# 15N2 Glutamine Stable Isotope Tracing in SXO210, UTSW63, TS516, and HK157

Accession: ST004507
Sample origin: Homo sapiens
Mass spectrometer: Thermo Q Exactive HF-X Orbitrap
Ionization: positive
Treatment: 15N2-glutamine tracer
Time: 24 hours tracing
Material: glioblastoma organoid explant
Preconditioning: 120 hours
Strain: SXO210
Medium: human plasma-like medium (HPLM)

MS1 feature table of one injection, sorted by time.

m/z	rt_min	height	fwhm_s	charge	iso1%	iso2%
245.113	4.10	6.0e4	16	-	-	-
450.268	4.10	5.5e4	13	-	-	-
196.096	4.10	5.4e4	14	-	-	-
200.237	4.12	2.4e5	26	-	-	-
118.120	4.12	7.5e4	14	-	-	-
118.147	4.12	5.5e4	9	-	-	-
118.099	4.12	5.4e4	8	-	-	-
174.054	4.12	4.2e4	9	-	-	-
83.074	4.12	3.9e4	22	-	-	-
251.159	4.14	1.2e5	12	-	-	-
150.116	4.14	8.0e4	9	-	-	-
112.061	4.14	6.5e4	14	-	-	-
146.081	4.14	5.9e4	20	-	-	-
777.560	4.14	5.2e4	9	-	-	-
98.060	4.15	9.7e4	17	-	-	-
344.227	4.15	7.9e4	9	-	-	-
144.065	4.15	7.1e4	22	-	-	-
200.164	4.15	7.0e4	9	-	-	-
268.099	4.15	6.2e4	16	-	-	-
121.065	4.15	6.1e4	22	-	-	-
129.078	4.15	5.8e4	9	-	-	-
338.159	4.15	5.4e4	9	-	-	-
452.320	4.15	5.3e4	19	-	-	-
235.912	4.15	4.5e4	6	-	-	-
852.513	4.15	4.2e4	9	-	-	-
334.273	4.17	5.6e5	17	1	24	-
204.122	4.17	2.4e5	13	-	-	-
203.138	4.17	1.7e5	15	-	-	-
304.289	4.17	1.1e5	12	-	-	-
150.147	4.17	5.3e4	31	-	-	-
394.351	4.17	5.1e4	16	-	-	-
862.555	4.17	4.4e4	7	-	-	-
410.346	4.17	4.1e4	20	-	-	-
136.086	4.19	4.1e4	10	-	-	-
391.283	4.19	3.8e4	6	-	-	-
192.068	4.21	9.2e4	12	-	-	-
212.100	4.21	6.5e4	13	-	-	-
364.319	4.21	6.4e4	22	-	-	-
75.100	4.21	4.2e4	13	-	-	-
211.169	4.21	3.8e4	14	-	-	-
